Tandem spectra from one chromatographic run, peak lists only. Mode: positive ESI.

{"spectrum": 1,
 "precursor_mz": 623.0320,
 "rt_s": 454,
 "data": {"269.9200": 5, "289.9307": 7, "329.9473": 4, "331.9425": 13, "351.9508": 8, "353.9452": 5, "373.9564": 4, "393.9622": 22, "413.9696": 16, "415.9644": 15, "455.9826": 21, "457.9785": 6, "475.9897": 26, "477.9848": 43, "540.0039": 100, "541.0088": 8, "558.0148": 33, "623.0322": 83}}

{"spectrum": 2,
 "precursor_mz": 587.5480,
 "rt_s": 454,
 "data": {"308.2773": 2, "475.9818": 1, "558.0142": 8, "585.4704": 1, "587.5470": 100}}

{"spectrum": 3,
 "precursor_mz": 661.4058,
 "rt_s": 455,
 "data": {"109.0677": 5, "121.9962": 15, "160.0178": 15, "176.9684": 4, "194.9804": 100, "312.2401": 15, "313.2520": 7, "344.2148": 23, "345.2179": 6, "467.4041": 14, "468.4092": 9, "489.3848": 4, "661.4063": 9}}

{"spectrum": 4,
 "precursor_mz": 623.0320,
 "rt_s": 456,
 "data": {"125.9619": 5, "269.9219": 5, "289.9301": 8, "290.9138": 6, "331.9423": 13, "351.9505": 9, "353.9456": 5, "393.9626": 24, "413.9710": 14, "415.9650": 15, "455.9824": 21, "457.9779": 8, "475.9893": 23, "477.9840": 37, "540.0040": 100, "541.0061": 11, "558.0146": 36, "623.0316": 75}}

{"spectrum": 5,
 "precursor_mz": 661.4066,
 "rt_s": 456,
 "data": {"95.0510": 4, "109.0687": 6, "121.9968": 24, "123.0864": 4, "160.0178": 29, "178.0287": 5, "179.0120": 7, "194.9809": 100, "195.9834": 6, "196.0426": 8, "242.2301": 5, "312.2405": 34, "313.2534": 8, "344.2141": 45, "345.2166": 5, "467.4038": 23, "468.4078": 7, "661.4067": 10}}

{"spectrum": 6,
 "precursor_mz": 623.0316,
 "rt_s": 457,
 "data": {"269.9207": 5, "289.9297": 7, "290.9146": 5, "331.9429": 14, "333.9383": 5, "351.9496": 9, "353.9458": 5, "393.9618": 24, "413.9694": 17, "415.9664": 15, "455.9827": 22, "457.9785": 7, "475.9885": 20, "477.9853": 38, "540.0035": 100, "541.0042": 10, "558.0139": 33, "623.0311": 74}}

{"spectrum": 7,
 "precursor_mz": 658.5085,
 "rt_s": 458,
 "data": {"109.0675": 6, "114.0052": 6, "121.9962": 32, "122.9990": 5, "160.0163": 50, "178.0293": 6, "179.0130": 14, "194.9816": 100, "196.0417": 8, "242.2285": 11, "312.2421": 53, "313.2516": 14, "344.2141": 65, "345.2179": 12, "346.2133": 6, "420.2770": 4, "467.4059": 37, "468.4102": 9}}

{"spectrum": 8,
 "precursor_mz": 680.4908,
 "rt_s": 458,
 "data": {"198.9517": 8, "210.9562": 1, "216.9644": 1, "334.2266": 3, "366.1930": 1, "369.2357": 2, "411.2496": 2, "419.1812": 2, "442.2470": 1, "456.2689": 10, "457.2769": 3, "678.4581": 1, "680.4908": 100}}

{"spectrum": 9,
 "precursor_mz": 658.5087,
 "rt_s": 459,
 "data": {"95.0515": 10, "109.0707": 5, "121.9973": 18, "160.0170": 35, "178.0303": 5, "179.0138": 14, "194.9809": 100, "196.0423": 8, "242.2326": 8, "312.2399": 35, "313.2562": 14, "344.2148": 44, "345.2183": 9, "346.2118": 5, "358.2321": 5, "460.2917": 6, "467.4060": 33, "468.4123": 8}}

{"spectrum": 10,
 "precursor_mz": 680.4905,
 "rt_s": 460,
 "data": {"198.9508": 13, "334.2260": 3, "335.2308": 3, "366.2002": 2, "410.2671": 3, "411.2459": 3, "439.2424": 3, "456.2690": 15, "457.1807": 2, "457.2786": 2, "677.3463": 2, "677.4404": 2, "680.4915": 100}}

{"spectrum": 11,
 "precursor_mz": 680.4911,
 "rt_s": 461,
 "data": {"198.9515": 13, "216.9657": 2, "334.2249": 4, "410.2640": 2, "411.2613": 2, "419.1744": 2, "439.2469": 2, "456.2719": 10, "457.2720": 4, "511.2275": 1, "513.2584": 2, "680.4910": 100}}

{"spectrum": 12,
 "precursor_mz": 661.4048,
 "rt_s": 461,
 "data": {"95.0514": 6, "114.0047": 6, "121.9959": 26, "160.0171": 53, "178.0294": 8, "179.0175": 7, "194.9806": 100, "196.0426": 11, "242.2307": 15, "312.2406": 57, "313.2546": 12, "344.2146": 65, "345.2179": 19, "384.2501": 7, "467.4034": 23, "468.4086": 11, "495.2581": 7, "661.4048": 18}}

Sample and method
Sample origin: Micrococcus sp.
MS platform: impact HD
Setting: human skin isolate
Medium: TSB
Extract: SPE HLB, 100% MeOH elution
Material: culture extract of skin isolate
Data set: Human Skin Microbiome Isolates
Tags: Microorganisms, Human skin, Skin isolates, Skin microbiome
